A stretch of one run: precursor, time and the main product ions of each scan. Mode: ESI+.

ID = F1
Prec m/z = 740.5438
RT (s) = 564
m/z;intensity
184.0749;100
599.5040;30
146.9834;21
681.4767;16
600.5065;16
237.1095;11
133.0873;10
535.5078;7
103.0791;7
740.5488;7
101.0622;6
213.1094;6
177.1117;6
185.0792;6
559.4797;6
409.2262;6
682.4577;6
205.1412;5

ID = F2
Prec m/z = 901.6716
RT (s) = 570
m/z;intensity
475.3383;100
449.3145;21
476.3437;17
450.3228;14
449.3467;11
832.6017;11
181.0805;9
147.1017;9
284.0023;9
191.1293;9
203.1711;8
345.1840;8
270.9674;8
215.1217;7
765.5532;7
205.1496;7
768.5463;7
305.3217;7

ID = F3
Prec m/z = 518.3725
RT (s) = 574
m/z;intensity
361.1909;100
417.2530;42
305.1296;32
249.0662;21
135.0046;21
362.2032;20
123.0822;11
418.2612;11
473.3182;10
123.1140;9
363.1935;9
306.1318;8
474.3197;8
221.1231;7
295.1741;6
516.3947;6
283.9143;6
197.0737;5

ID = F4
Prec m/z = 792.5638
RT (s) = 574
m/z;intensity
184.0744;100
650.5259;33
649.5231;32
146.9843;22
731.4969;16
186.0786;13
185.0802;11
177.1139;10
790.5676;8
133.0869;8
607.5138;7
213.1091;7
177.1642;7
417.2472;7
135.1190;6
121.1054;6
295.1592;6
339.2949;6

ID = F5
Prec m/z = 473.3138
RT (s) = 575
m/z;intensity
361.1899;100
305.1277;84
249.0655;62
362.1960;25
306.1371;21
250.0747;20
135.0014;11
181.0863;8
403.2460;7
233.1134;6
363.1964;6
417.3649;6
419.2742;6
228.1373;5
291.0758;5
270.9676;5
362.1368;4
445.2518;4

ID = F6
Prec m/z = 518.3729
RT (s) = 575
m/z;intensity
361.1892;100
417.2521;40
305.1313;34
362.1953;28
249.0677;16
473.3141;12
181.0838;7
363.1923;7
474.3083;6
88.0789;5
318.1737;4
403.3076;4
473.2703;3
193.0825;3
195.1046;3
453.3284;3

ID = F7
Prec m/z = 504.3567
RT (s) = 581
m/z;intensity
347.1743;100
291.1160;43
235.0530;19
403.2410;14
184.8892;13
348.1795;11
162.0495;6
147.0035;6
151.1192;6
313.1696;6
197.0772;6
254.0745;6
259.1494;5
181.0759;5
141.0967;5
399.1486;5
276.1284;5
390.3021;5

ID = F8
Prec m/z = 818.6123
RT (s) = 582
m/z;intensity
481.2813;100
184.0745;46
482.2838;25
133.0890;9
360.3186;7
185.0794;6
177.1069;5
483.2844;4
86.1044;4
191.1270;4
163.0769;4
186.0736;3
213.1101;3

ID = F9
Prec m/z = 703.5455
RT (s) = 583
m/z;intensity
339.2885;100
184.0730;28
340.2888;23
364.2619;18
279.2619;11
265.2495;9
361.3240;7
313.2789;7
362.3337;7
266.2804;7
99.0823;6
121.1031;6
365.1398;5
149.1326;5
308.2960;5
139.1196;5
261.2602;5
123.0444;4

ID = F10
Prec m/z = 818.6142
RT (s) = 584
m/z;intensity
481.2809;100
184.0741;70
482.2812;30
360.3212;10
191.1275;6
129.0970;6
483.2977;5
133.0890;5
131.0722;5
185.0754;5
205.1423;4
219.1532;4
499.2926;4
177.1112;4
315.1934;4
132.1109;3
113.1021;3
159.1409;3

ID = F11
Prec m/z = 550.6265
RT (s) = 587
m/z;intensity
550.6257;100
123.0429;8
509.3148;8
113.0575;6
210.0819;6
270.9276;5
105.0376;5
149.0189;5
295.1312;5
510.3161;5
548.6141;4
163.0756;4
168.1109;4
197.0787;4
511.3142;4
395.2351;4
205.9289;4
297.1868;4

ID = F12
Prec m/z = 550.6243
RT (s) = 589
m/z;intensity
550.6225;100
509.3108;12
509.2737;8
509.3440;8
264.2716;8
177.0913;7
97.0716;6
510.2989;5
299.3571;5
191.1381;5
208.1016;5
465.2549;5
307.1775;5
507.2487;5
176.0668;5
333.1775;5
233.1175;5
134.0903;4

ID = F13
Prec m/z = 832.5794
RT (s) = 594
m/z;intensity
184.0746;100
649.5109;91
832.5797;84
146.9843;78
773.5162;49
650.5165;32
177.1143;20
147.1060;18
133.0897;17
191.1274;16
774.5013;16
208.0011;14
651.5259;14
86.1019;11
359.2117;9
629.5536;9
213.1036;9
249.1632;9

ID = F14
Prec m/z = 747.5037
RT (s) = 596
m/z;intensity
184.0763;100
605.5484;18
747.5127;17
120.9713;13
89.0633;12
745.5412;11
603.5344;11
167.9851;8
606.5349;6
226.9519;6
147.1053;6
225.2260;6
133.0883;6
111.1232;6
164.0039;6
142.0945;6
257.1355;6
707.4802;5

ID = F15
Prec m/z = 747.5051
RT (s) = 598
m/z;intensity
184.0742;100
747.5022;13
605.5469;13
133.0868;10
185.0807;9
339.2855;7
606.5489;7
361.2738;6
177.1122;6
185.9947;6
192.1456;6
745.5663;6
164.0104;6
329.1592;6
226.9471;5
265.1957;5
361.2541;5
120.9695;5

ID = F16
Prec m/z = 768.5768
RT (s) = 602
m/z;intensity
184.0746;100
164.0146;13
146.9849;10
185.0755;8
191.1333;8
97.0688;6
179.1088;6
707.4970;6
133.0851;5
158.1026;5
185.9931;5
314.9890;4
226.9551;4
147.1159;3
161.1167;3
341.1556;3
351.1700;3
766.5773;3

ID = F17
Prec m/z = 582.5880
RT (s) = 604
m/z;intensity
282.2789;100
299.3077;55
283.2846;15
281.2917;13
537.5463;11
283.2458;10
284.2820;9
254.2557;8
142.9428;7
176.9942;6
95.0884;6
197.0918;6
195.0699;6
409.2025;6
235.1016;5
244.9789;5
300.3062;5
269.1398;5

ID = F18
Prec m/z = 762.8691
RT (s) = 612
m/z;intensity
184.0750;100
760.5797;41
185.0793;12
90.9820;10
226.9523;8
623.4896;8
161.1176;7
177.0863;6
169.0538;6
376.2203;5
625.5104;5
479.2668;5
352.8997;5
624.8644;5
123.0404;5
121.1090;5
205.1441;5
237.1632;5

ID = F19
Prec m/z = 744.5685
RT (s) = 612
m/z;intensity
184.0729;100
89.0674;12
375.2095;12
177.1126;11
270.9742;11
336.9334;10
605.5451;10
313.1984;8
199.0949;8
255.1254;8
159.1397;7
163.0760;7
305.1500;6
267.2647;6
603.5293;6
215.1580;6
485.3939;6
181.0861;6

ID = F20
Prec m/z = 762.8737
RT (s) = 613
m/z;intensity
184.0743;100
760.5807;24
185.0771;13
226.9575;11
215.1448;7
291.2097;7
178.1215;6
133.0867;6
177.1132;6
244.1709;5
445.2588;5
265.2018;5
559.5042;5
233.8125;5
279.1646;5
105.0788;5
623.5049;5
393.1917;5

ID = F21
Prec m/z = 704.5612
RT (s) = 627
m/z;intensity
184.0742;100
339.2899;29
340.2970;18
185.0775;16
237.1152;11
437.1803;9
226.9573;9
531.4642;8
125.0059;8
341.2920;8
551.3331;8
253.1297;7
324.1548;7
158.9631;7
329.1822;6
364.2639;6
431.1143;6
496.8517;6

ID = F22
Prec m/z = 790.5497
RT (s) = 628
m/z;intensity
184.0731;100
146.9837;23
185.0773;16
731.4905;9
787.5221;9
649.5192;8
313.9948;8
397.1873;8
86.1016;7
131.1060;7
721.5684;6
116.0870;6
722.5566;6
226.9546;6
227.1231;6
467.2158;6
121.1000;6
485.3138;6

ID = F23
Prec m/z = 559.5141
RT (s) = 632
m/z;intensity
559.5132;100
97.0748;8
135.0025;5
161.0189;5
90.9828;5
557.4756;5
80.9538;5
251.1259;5
109.1093;5
134.0214;4
216.9241;4
139.0800;4
158.9720;4
176.0656;4
162.0498;4
163.0054;4
415.2796;4
386.8657;4

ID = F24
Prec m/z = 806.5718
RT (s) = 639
m/z;intensity
184.0737;100
146.9854;19
226.9529;14
749.5131;11
147.1030;10
270.9778;9
86.1017;8
135.0069;8
750.5129;6
503.4146;6
625.5169;6
185.0744;5
740.5554;5
227.0333;5
626.5240;5
158.9762;5
353.0950;5
741.5287;5

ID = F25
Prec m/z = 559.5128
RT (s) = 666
m/z;intensity
559.5154;100
226.9546;9
557.4081;7
557.4985;7
301.1639;7
409.2169;6
173.0240;6
240.9210;6
171.0663;6
309.1262;6
155.1048;6
158.9627;6
501.4995;6
284.9416;5
313.1718;5
354.1927;5
377.1929;5
109.1100;5

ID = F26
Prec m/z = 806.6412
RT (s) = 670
m/z;intensity
184.0732;100
806.6492;29
749.4954;17
226.9545;9
603.5374;9
625.5052;8
187.0719;7
162.1290;7
146.9863;7
86.0988;7
398.9124;7
227.1385;7
463.2094;7
187.1281;6
164.9935;6
393.2169;6
289.1086;6
209.0816;6

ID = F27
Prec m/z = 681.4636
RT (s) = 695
m/z;intensity
613.4720;100
614.4780;49
183.0608;14
193.0864;13
307.1343;10
325.1574;10
495.2550;10
615.4807;9
237.1064;9
439.1891;9
197.0801;8
299.1866;8
607.3857;7
134.0228;7
551.3215;7
177.0928;7
226.9491;7
90.9795;6

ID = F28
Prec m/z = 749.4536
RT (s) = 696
m/z;intensity
613.4782;100
614.4827;48
270.9796;21
709.3763;19
711.3763;18
710.3906;15
615.4670;11
158.9614;11
377.2288;7
543.2335;7
237.1084;7
185.0885;7
225.1523;7
676.5968;7
189.0497;7
173.0177;6
475.4147;6
685.3978;6

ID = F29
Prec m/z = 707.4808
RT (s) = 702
m/z;intensity
639.4899;100
640.5034;27
663.4446;16
325.2097;12
90.9822;10
495.2613;9
121.0681;8
551.3303;7
196.0414;5
475.2948;5
607.4081;5
641.5083;5
270.9799;5
221.1164;5
495.2191;5
123.0767;5
117.1022;5
181.0809;5

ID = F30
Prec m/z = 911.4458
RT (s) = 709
m/z;intensity
226.9502;100
639.5142;14
294.9377;13
90.9841;9
158.9673;7
325.1727;6
229.0400;6
166.0912;6
366.9608;5
748.2868;5
615.0829;5
505.0157;5
640.4827;5
376.2511;5
205.0898;5
554.8611;5
399.2031;5
576.4680;5

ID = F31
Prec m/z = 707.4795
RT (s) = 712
m/z;intensity
639.4946;100
640.4998;54
607.3957;17
551.3135;14
639.4294;14
295.1494;11
277.1399;10
495.2620;10
552.3368;10
335.2205;9
235.0866;8
208.1110;7
137.0576;7
237.1105;7
359.2585;7
663.4686;7
249.1159;7
197.0804;6

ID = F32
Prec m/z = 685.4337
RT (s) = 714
m/z;intensity
685.4308;100
614.4751;4
197.0814;4
153.0564;3
251.1385;3
365.1653;3
226.9594;2
601.5784;2
123.0480;2
250.1886;2
351.1498;2
207.0896;2
217.2043;2
380.1707;2
279.1821;2
325.1561;2
327.3115;2
615.4697;2

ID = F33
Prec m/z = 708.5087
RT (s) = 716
m/z;intensity
551.3260;100
663.4459;40
607.3951;40
495.2602;38
496.2695;27
639.4874;24
552.3234;21
664.4514;20
608.3923;19
640.5016;11
665.4609;9
191.0724;8
233.1180;7
395.2015;7
553.3447;6
123.0453;6
359.2546;6
133.0885;5

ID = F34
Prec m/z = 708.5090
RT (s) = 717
m/z;intensity
607.3878;100
551.3220;96
495.2638;69
663.4512;65
552.3303;43
608.3917;42
664.4573;36
496.2686;26
639.4981;16
609.4021;12
439.2021;9
553.3259;7
175.0352;6
607.3117;6
641.5027;6
708.5161;5
321.1564;4
497.2729;4

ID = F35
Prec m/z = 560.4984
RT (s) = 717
m/z;intensity
560.4976;100
181.0824;4
265.1588;4
313.1513;3
141.0566;3
179.1126;3
319.1469;3
249.1895;3
423.2832;3
153.0483;3
119.0198;3
215.0662;3
333.1980;3
249.1050;3
288.0896;3
207.1090;3
335.2279;3
400.2418;3

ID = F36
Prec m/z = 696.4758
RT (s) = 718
m/z;intensity
560.4938;100
561.5035;27
562.4951;11
307.1549;5
369.3438;5
463.2643;5
119.0904;4
219.0997;4
163.0789;4
284.3293;4
280.1498;4
434.2859;4
516.9927;4
265.1745;4
562.4030;4
560.3747;4
295.1517;4
300.9581;4

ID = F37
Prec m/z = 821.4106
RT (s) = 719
m/z;intensity
685.4355;100
686.4378;49
687.4479;11
156.1395;8
756.5388;7
669.6000;6
753.5567;6
197.0755;5
193.0861;5
286.9052;5
281.1199;5
595.4921;5
158.9623;5
687.4006;5
312.1824;5
146.9800;5
175.0335;5
138.0282;4

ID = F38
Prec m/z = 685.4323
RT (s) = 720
m/z;intensity
685.4321;100
609.3942;1

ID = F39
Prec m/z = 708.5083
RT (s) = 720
m/z;intensity
607.3884;100
551.3250;89
663.4487;82
495.2628;63
608.3936;34
664.4513;33
552.3307;30
496.2673;17
609.3957;8
665.4573;8
553.3299;7
439.2021;7
639.4905;3
708.4981;3

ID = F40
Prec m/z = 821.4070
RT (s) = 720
m/z;intensity
685.4312;100
686.4388;50
687.4391;19
756.5579;8
207.0854;7
144.0872;7
158.1049;7
146.9843;6
282.1378;6
104.9944;6
175.0476;6
329.1607;6
333.2303;6
158.1602;5
395.1980;5
105.9997;5
284.9093;5
179.1222;5

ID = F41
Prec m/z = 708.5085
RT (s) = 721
m/z;intensity
551.3256;100
607.3885;89
663.4496;81
495.2624;78
608.3907;40
664.4555;32
552.3303;32
496.2624;20
665.4532;11
439.2012;9
553.3380;9
609.3939;9
497.2666;6
708.5103;4

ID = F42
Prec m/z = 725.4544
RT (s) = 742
m/z;intensity
685.4346;100
589.4723;46
686.4321;39
590.4777;20
591.5069;10
265.1724;8
175.0345;8
251.1333;7
120.9757;7
723.5479;7
687.4474;7
191.0691;6
279.0768;6
313.1671;6
164.0127;6
353.1929;6
123.0414;6
266.1125;6

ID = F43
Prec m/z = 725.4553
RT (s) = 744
m/z;intensity
685.4340;100
589.4762;54
686.4299;34
590.4847;25
722.5887;10
135.0072;10
687.4124;9
333.1540;8
226.9533;7
359.2265;7
279.1581;7
161.0162;6
156.9843;6
221.1138;6
160.9899;6
164.0833;6
325.1211;6
393.2157;6

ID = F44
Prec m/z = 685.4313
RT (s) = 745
m/z;intensity
685.4362;100
615.4915;53
616.4990;22
617.5024;9
90.9832;5
226.9577;5
237.1129;4
193.0877;4
618.5023;4
409.2190;4
183.0710;3
209.0810;3
274.1201;3
211.0853;3
369.0906;3
181.0818;3
245.0625;3
265.0885;3

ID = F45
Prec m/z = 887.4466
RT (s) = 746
m/z;intensity
226.9520;100
158.9643;21
294.9368;14
333.1587;7
142.9736;6
195.0864;5
357.1390;5
375.3637;5
748.5735;5
345.1432;5
259.0748;5
147.1003;5
389.1392;4
177.0848;4
193.0121;4
252.9615;4
365.2584;4
362.9221;4

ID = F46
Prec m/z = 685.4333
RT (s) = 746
m/z;intensity
685.4321;100
615.4933;92
616.4999;38
617.4993;10
616.4212;5
253.1079;5
618.5114;5
90.9798;5
193.0865;5
211.1002;5
395.1573;5
101.0682;5
182.0845;4
135.0016;4
325.1754;4
137.0519;4
309.1259;4
255.0853;4

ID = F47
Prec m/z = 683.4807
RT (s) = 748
m/z;intensity
615.4908;100
616.4947;32
495.2552;13
552.3416;7
617.4946;7
291.1171;5
135.0079;5
665.4706;5
195.1024;4
132.9904;4
95.0953;4
297.2279;4
392.2066;4
197.0831;4
337.1662;4
137.0549;4
323.1447;4
151.1530;3

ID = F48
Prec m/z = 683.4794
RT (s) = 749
m/z;intensity
615.4943;100
616.4997;50
617.5060;14
495.2699;9
90.9804;8
193.0889;6
351.1622;5
365.2012;4
237.1113;4
663.4556;4
123.0465;4
616.4312;4
123.0818;4
335.1471;4
383.2016;4
615.4217;3
164.0440;3
197.0776;3

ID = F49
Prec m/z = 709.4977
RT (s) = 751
m/z;intensity
641.5128;100
642.5123;37
607.3874;25
643.5208;22
495.2666;21
90.9802;13
551.3315;12
496.2610;10
706.5945;10
664.4485;8
327.2187;8
663.4584;8
608.4146;7
325.2107;7
279.1435;7
609.3958;6
137.0615;6
381.1786;6

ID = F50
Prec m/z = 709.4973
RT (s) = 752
m/z;intensity
641.5120;100
642.5187;28
607.3904;12
551.3232;11
643.5099;9
663.4527;9
495.2604;8
552.3320;6
178.0938;5
237.1170;5
251.1201;5
641.3826;5
181.0824;4
90.9817;4
179.0691;4
135.0037;4
247.0732;4
209.0708;3

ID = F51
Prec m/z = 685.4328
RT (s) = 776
m/z;intensity
685.4390;100
615.4956;34
123.0450;15
251.1360;12
135.0060;12
226.9562;10
213.1089;8
683.6262;8
211.1011;8
267.1318;7
179.0686;7
231.0982;7
431.2843;7
177.0928;7
616.5059;7
209.0742;6
219.1400;6
365.2043;6

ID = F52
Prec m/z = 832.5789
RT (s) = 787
m/z;intensity
649.5187;100
146.9851;64
832.5781;52
773.5185;28
650.5228;21
184.0728;19
627.5417;18
828.5465;13
774.5001;12
775.5173;11
86.0981;7
770.4879;7
769.4745;7
771.5026;6
489.2518;5
692.6066;5
459.0203;5
535.3125;5

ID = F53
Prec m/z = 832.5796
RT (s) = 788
m/z;intensity
832.5773;100
146.9834;67
649.5169;60
773.5062;60
184.0751;35
774.5143;33
650.5096;31
627.5324;16
548.3069;13
341.3082;11
386.2710;11
489.2325;11
86.1003;10
770.5024;9
441.2502;9
651.5064;8
645.5032;8
775.5145;8

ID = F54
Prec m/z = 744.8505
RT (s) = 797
m/z;intensity
200.9536;100
336.9256;79
226.9539;37
184.0719;32
404.9150;31
158.9659;24
378.9175;11
337.9381;9
582.8809;9
82.9458;7
472.9074;7
135.0051;7
216.9241;6
138.1406;6
167.9883;6
405.9136;6
542.4930;6
514.8689;5

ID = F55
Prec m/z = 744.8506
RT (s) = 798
m/z;intensity
200.9514;100
336.9287;68
184.0728;24
226.9494;23
158.9651;18
404.9106;16
310.9223;11
146.9884;10
582.8881;10
404.8604;8
201.9607;8
362.9230;8
472.9031;8
416.8928;7
488.8809;6
127.1551;6
325.1639;6
185.0843;5

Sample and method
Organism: Mus musculus
Instrument: maXis 4G
Treatment: glycocholic acid gavage
Extract: methanol-water (7:3)
Material: gallbladder
Title: Bile acids gavage experiment
